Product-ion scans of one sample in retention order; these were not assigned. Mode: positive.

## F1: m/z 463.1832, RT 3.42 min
       mz        RA
-------------------
 111.0887       161
 113.1068       354
 127.1215       201
 141.1362       222
 214.0281       215
 244.0367       163
 305.0394       359
 306.0457       158
 415.2103       267
 463.1812       999

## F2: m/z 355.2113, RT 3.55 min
       mz        RA
-------------------
 121.0634       999
 130.0717       344
 147.0806       513
 148.0737       675
 149.0935       681
 150.0994       376
 222.1041       928
 261.1914       474
 289.1094       357
 349.2142       454

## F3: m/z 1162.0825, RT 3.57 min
       mz        RA
-------------------
 181.0460       547
 235.0796       250
 239.0881       518
 241.0659       999
 242.0718       244
 247.0630       321
 594.7830       291
 773.7568       280
 943.9697       309
 944.9930       250

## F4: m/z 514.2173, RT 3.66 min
       mz        RA
-------------------
  91.0544       106
 148.1111       231
 189.0670       112
 247.0703       999
 248.0718       148
 261.0868        97
 331.0919       210
 349.0977       325
 350.1028       165
 393.1248       104

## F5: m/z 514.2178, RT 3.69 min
       mz        RA
-------------------
  91.0527       426
  92.0572       250
 148.1100       999
 163.0323       233
 166.0978       242
 166.1207       274
 217.0894       229
 247.0692       946
 248.0714       287
 349.1060       802

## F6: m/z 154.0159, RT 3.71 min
       mz        RA
-------------------
  98.8863       191
  98.9536       191
  99.0000       950
 100.9937       197
 109.8653       117
 125.0011       432
 126.0095       290
 151.0447       278
 154.0124       999

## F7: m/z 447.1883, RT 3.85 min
       mz        RA
-------------------
  98.0838       367
 113.1074       735
 141.1372       999
 211.0576       183
 212.0482       364
 238.0638       264
 240.0685       147
 268.9187       144
 319.0578       513
 320.0649       210

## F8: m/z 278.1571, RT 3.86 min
       mz        RA
-------------------
 134.0999       484
 194.0030       504
 198.8988       444
 200.9335       555
 202.0778       494
 204.1059       515
 216.9353       434
 230.0984       999
 247.1223       474
 259.1263       504

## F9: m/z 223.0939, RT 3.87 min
       mz        RA
-------------------
  59.9536       305
 112.9830       290
 154.0629       999
 166.0599       300
 196.0220       280
 197.0305       325
 198.0372       684
 199.0436       512
 200.0333       280
 214.0252       409

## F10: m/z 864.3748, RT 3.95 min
       mz        RA
-------------------
 230.9898        90
 323.2370        92
 384.8486       108
 386.8661       113
 418.1884       999
 419.1894       444
 420.9039       104
 469.1070        97
 537.9777        94
 592.6246       152

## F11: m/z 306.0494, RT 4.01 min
       mz        RA
-------------------
 154.0647       348
 167.0723       290
 171.0254       156
 173.0238       156
 197.0276       255
 198.0349       999
 199.0426       572
 202.0308       233
 230.0242       177
 306.0510       279

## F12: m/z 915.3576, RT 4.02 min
       mz        RA
-------------------
 166.1782        30
 382.9027        31
 391.9051        26
 410.8971        25
 447.2148        29
 469.1679       999
 470.1690       268
 471.1667       139
 472.1557        27
 472.1847        27

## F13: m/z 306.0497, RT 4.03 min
       mz        RA
-------------------
 154.0637       200
 166.0654       132
 167.0701       154
 171.0215       154
 174.0348       182
 197.0285       130
 198.0358       999
 199.0431       440
 202.0342       251
 203.0505       111

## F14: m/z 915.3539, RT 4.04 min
       mz        RA
-------------------
 293.0859       155
 345.7411       140
 417.2234       162
 447.1886       299
 469.1687       999
 470.1700       538
 471.1585       277
 523.9211       155
 527.8053       133
 617.9793       173

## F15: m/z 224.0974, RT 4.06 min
       mz        RA
-------------------
 113.1054       402
 154.0631       402
 166.0632       351
 167.0719       740
 174.0374       405
 196.0203       281
 197.0274       373
 198.0352       999
 199.0439       913
 202.0302       964

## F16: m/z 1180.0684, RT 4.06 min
       mz        RA
-------------------
 100.8554       246
 136.1335       207
 155.9342       261
 259.0563       999
 260.0536       221
 260.0746       197
 264.0999       374
 640.7373       212
 873.3017       285
 943.9894       433

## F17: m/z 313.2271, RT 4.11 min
       mz        RA
-------------------
 157.0898       246
 184.1129       330
 185.1156       404
 199.1410       310
 210.1287       344
 212.1459       290
 219.0071       280
 243.1555       271
 259.1553       246
 313.2265       999

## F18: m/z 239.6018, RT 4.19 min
       mz        RA
-------------------
  91.0535       999
 129.0725       650
 130.9653       710
 140.0559       710
 154.0692       662
 180.0832       710
 210.0886       794
 210.1209       662
 211.1059       698
 226.0838       782

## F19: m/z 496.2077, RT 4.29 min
       mz        RA
-------------------
  91.0517       283
 166.1604       188
 183.1163       205
 204.9742       188
 205.0369       188
 271.1004       170
 298.0935       269
 301.0917       237
 359.1221       999
 360.1296       514

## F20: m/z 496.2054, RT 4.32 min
       mz        RA
-------------------
 173.9597       500
 178.0153       511
 182.1107       477
 225.0483       533
 238.0645       466
 262.8661       477
 301.0958       999
 319.0555       466
 321.0474       500
 359.1182       999

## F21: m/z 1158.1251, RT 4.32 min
       mz        RA
-------------------
 120.9729       210
 150.9885       122
 237.1091       999
 237.1891       166
 241.0558       143
 532.8110       125
 702.8072       125
 792.6230       160
 846.7800       149
 884.9049       137

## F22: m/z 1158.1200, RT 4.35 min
       mz        RA
-------------------
  86.0550       185
 157.0823       225
 234.0706       220
 237.1084       999
 238.1081       369
 239.0915       194
 307.1534       166
 691.3720       216
 695.8381       180
 918.3900       166

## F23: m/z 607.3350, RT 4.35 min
       mz        RA
-------------------
 174.0897       191
 187.0989        74
 256.1298        65
 363.8440        64
 376.1989       999
 377.2011       231
 377.2881        65
 378.2358        73
 457.1485        73
 607.3275       117

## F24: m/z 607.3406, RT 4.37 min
       mz        RA
-------------------
 152.8971        76
 172.0693        72
 174.0923       293
 187.0818        73
 229.1031        75
 300.1719       115
 333.1980       125
 376.2015       999
 377.1989       302
 378.2059       112

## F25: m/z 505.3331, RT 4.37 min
       mz        RA
-------------------
  74.0943        65
 150.0239        65
 196.8774        63
 255.8813        65
 270.8152        65
 283.9446        71
 297.6732        90
 388.7241        81
 390.7870        72
 505.3311       999

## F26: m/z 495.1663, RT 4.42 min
       mz        RA
-------------------
 141.1370       762
 212.0935       999
 238.1567       762
 240.0649       915
 256.0949       796
 287.0837       931
 288.0885       762
 319.0544       898
 389.8357       966
 431.1446       796

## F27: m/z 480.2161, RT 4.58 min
       mz        RA
-------------------
 133.9846       233
 143.0704       228
 178.8844       249
 222.8972       269
 250.1775       999
 251.1798       294
 252.1347       223
 266.1545       238
 316.0947       233
 359.1198       294

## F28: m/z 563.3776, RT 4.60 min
       mz        RA
-------------------
 136.0778        58
 197.0728        77
 245.0981        69
 314.9423        64
 331.2153        63
 404.1469        66
 405.4123        61
 426.8936        64
 429.2903        73
 563.3708       999

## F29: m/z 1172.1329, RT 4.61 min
       mz        RA
-------------------
 107.9645        79
 142.0107        79
 251.0772        89
 251.1221       999
 251.9421        85
 252.1275       224
 268.1847        91
 758.3809       101
 943.9702       131
 945.0473        81

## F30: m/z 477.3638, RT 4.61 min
       mz        RA
-------------------
 102.0905       148
 139.8863       128
 250.1757       999
 251.0078       174
 251.1256       159
 251.1814       390
 283.0622       131
 314.1128       145
 315.1024       142
 418.2484       134

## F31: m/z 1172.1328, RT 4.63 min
       mz        RA
-------------------
 159.1169       110
 223.9537       117
 250.1770       177
 251.1236       999
 251.1632       101
 252.1308       255
 255.1906       106
 567.7634        95
 925.0792        99
 944.0048       151

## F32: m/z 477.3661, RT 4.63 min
       mz        RA
-------------------
  63.0266        91
 105.9003        86
 203.1431        78
 250.1754       999
 251.1263       120
 251.1823       162
 267.1527        79
 305.2308        79
 315.0991        96
 415.1081       103

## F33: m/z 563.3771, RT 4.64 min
       mz        RA
-------------------
 144.0772        17
 225.9151        19
 255.1498        18
 327.9566        19
 331.2138        21
 338.1487        19
 374.0055        18
 422.1291        21
 478.8878        20
 563.3771       999

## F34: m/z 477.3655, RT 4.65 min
       mz        RA
-------------------
  88.9877       100
 183.1964       109
 203.9327       107
 244.9435        94
 250.1767       999
 251.1785       299
 252.1732       102
 298.0908        94
 327.0525       115
 330.2060       117

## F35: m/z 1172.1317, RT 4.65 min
       mz        RA
-------------------
  47.0599       223
 143.8766       252
 173.0735       203
 215.8025       223
 250.1735       371
 251.1232       999
 550.2444       208
 592.1071       218
 657.7683       237
 943.9784       317

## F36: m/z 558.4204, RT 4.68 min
       mz        RA
-------------------
 115.0788       872
 177.0924       708
 220.9201       781
 250.1764       963
 308.9037       726
 324.9071       726
 410.4218       745
 433.7606       799
 452.9369       763
 498.4664       999

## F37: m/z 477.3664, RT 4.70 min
       mz        RA
-------------------
 171.7928       115
 250.1769       999
 254.0890       125
 283.2242       115
 298.0925       105
 313.9334       133
 326.0885       110
 335.1541       133
 343.3917       110
 347.1752       123

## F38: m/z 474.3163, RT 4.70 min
       mz        RA
-------------------
 162.8698       145
 179.9539       128
 193.0922       117
 226.1575       124
 247.1309       154
 248.1388       142
 250.1746       999
 251.1792       163
 270.0855       114
 334.0800       128

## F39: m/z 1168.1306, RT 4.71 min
       mz        RA
-------------------
 137.0176       306
 247.1308       999
 250.1776       439
 251.1722       266
 265.1915       260
 266.1453       312
 278.8897       248
 763.9283       248
 876.2936       306
 943.9972       612

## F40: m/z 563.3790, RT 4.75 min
       mz        RA
-------------------
 238.1074       295
 272.9254       238
 327.1710       233
 369.9706       284
 408.6974       238
 491.4917       255
 498.4883       380
 502.1389       250
 561.3558       324
 563.3762       999

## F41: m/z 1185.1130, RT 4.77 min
       mz        RA
-------------------
 134.9980       281
 250.1761       281
 264.1004       999
 265.1025       213
 275.1593       225
 412.8806       202
 606.0095       213
 622.7732       202
 803.6321       196
 811.6529       275

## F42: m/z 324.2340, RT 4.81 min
       mz        RA
-------------------
 105.0682       397
 125.0900       356
 146.0330       349
 149.0392       999
 166.0692       773
 179.0816       335
 190.0231       445
 229.1934       376
 264.1744       588
 306.2184       315

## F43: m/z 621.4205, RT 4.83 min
       mz        RA
-------------------
 153.9794        53
 315.8508        53
 375.0141        56
 387.0892        51
 396.9093        60
 415.7651        60
 439.0572        53
 508.7792        55
 558.8444        55
 621.4158       999

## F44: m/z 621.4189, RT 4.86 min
       mz        RA
-------------------
 194.9996        31
 202.9389        28
 253.8446        27
 273.1392        30
 313.7251        28
 366.3349        28
 387.4615        28
 595.6668        29
 611.0670        30
 621.4159       999

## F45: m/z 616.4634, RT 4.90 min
       mz        RA
-------------------
 123.1055       637
 137.0547       655
 149.0793       999
 245.9160       672
 270.8969       775
 379.1534       672
 411.0625       740
 442.8521       672
 487.1501       861
 603.5668       740

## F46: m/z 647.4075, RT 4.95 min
       mz        RA
-------------------
 317.3774        16
 330.6653        17
 335.1970       999
 336.1275        17
 336.2003       411
 337.2017        26
 338.2047        16
 339.2510        18
 353.2072       277
 354.2088        57

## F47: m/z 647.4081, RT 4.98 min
       mz        RA
-------------------
 320.2379       101
 335.1962       999
 336.1992       247
 337.2031        30
 338.2499        43
 339.2387        16
 353.2059       191
 354.2126        74
 497.3011        16
 497.7977        27

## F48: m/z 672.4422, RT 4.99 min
       mz        RA
-------------------
 300.8271       118
 320.2304       174
 335.1987       464
 336.1961       271
 350.0998       129
 353.2009       219
 360.2297       999
 361.2369       266
 362.2241       146
 497.2903       118

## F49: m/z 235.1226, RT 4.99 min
       mz        RA
-------------------
  97.9937       544
 125.0233       643
 127.0410       544
 131.0909       495
 137.0432       999
 143.0815       465
 146.0476       504
 155.0632       485
 166.0680       574
 190.0836       950

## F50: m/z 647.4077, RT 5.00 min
       mz        RA
-------------------
 278.3080        78
 320.2390       228
 321.2458        90
 321.3253        67
 335.1943       999
 336.2001       216
 338.2475       160
 353.2047       407
 354.1256        80
 354.2090       127

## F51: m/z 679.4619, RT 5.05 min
       mz        RA
-------------------
 158.9579       964
 237.2054       928
 292.9192       678
 331.2229       767
 368.8613       821
 388.1554       999
 519.0309       695
 542.1550       964
 615.3404       767
 654.8818       714

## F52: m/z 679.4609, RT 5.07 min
       mz        RA
-------------------
 237.0519        47
 309.9045        51
 330.8749        63
 352.0537        51
 377.7402        54
 490.6974        63
 492.7586        48
 540.2883        51
 575.8827        60
 679.4585       999

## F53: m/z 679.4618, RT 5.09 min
       mz        RA
-------------------
  97.0247        26
 267.1429        26
 331.2010        28
 339.8708        33
 438.8280        26
 480.4087        33
 487.3262        29
 488.3241        30
 533.9506        31
 679.4592       999

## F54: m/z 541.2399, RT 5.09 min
       mz        RA
-------------------
  97.0656       999
 113.0374       506
 130.0673       904
 164.0886       354
 168.9842       360
 178.1108       417
 227.9568       354
 252.1011       480
 287.1247       765
 442.4755       348

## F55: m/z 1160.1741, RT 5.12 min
       mz        RA
-------------------
  71.0039       217
 199.0899       197
 237.1028       176
 238.2027       168
 239.1606       999
 240.1601       188
 589.0161       156
 928.2180       168
 943.8862       176
 944.0023       516

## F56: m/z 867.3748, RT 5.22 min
       mz        RA
-------------------
 158.9587        45
 419.3604        44
 419.8741        45
 437.1973        61
 453.1088        69
 453.1644       999
 454.1684       219
 455.1615       135
 456.1602        71
 736.8955        36

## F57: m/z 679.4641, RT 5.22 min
       mz        RA
-------------------
 217.0730       197
 223.0192       225
 235.0611       180
 263.1337       185
 374.0049       197
 437.1840       614
 441.6676       180
 601.1341       180
 677.4606       245
 679.4569       999

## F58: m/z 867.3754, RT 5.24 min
       mz        RA
-------------------
 307.2682        37
 310.1252        45
 327.2032        36
 430.0454        40
 437.1759        40
 446.1925        38
 453.1667       999
 454.1654       161
 455.1712        89
 456.1717       110

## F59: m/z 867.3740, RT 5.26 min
       mz        RA
-------------------
 141.9941       248
 241.0741       159
 352.8908       159
 417.8660       174
 439.1824       209
 453.1615       999
 454.1657       267
 455.1542       213
 579.3079       248
 738.8421       190

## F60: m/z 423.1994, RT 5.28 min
       mz        RA
-------------------
 145.0438       230
 157.1122       204
 239.1650       277
 272.1039       225
 278.8994       246
 302.3517       251
 326.9801       251
 345.2010       230
 356.9330       214
 423.1942       999

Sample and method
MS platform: maXis
Run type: standard
Extract: methanol
Dose: 10 µM
Study: NIH Pharmacologically Active Library
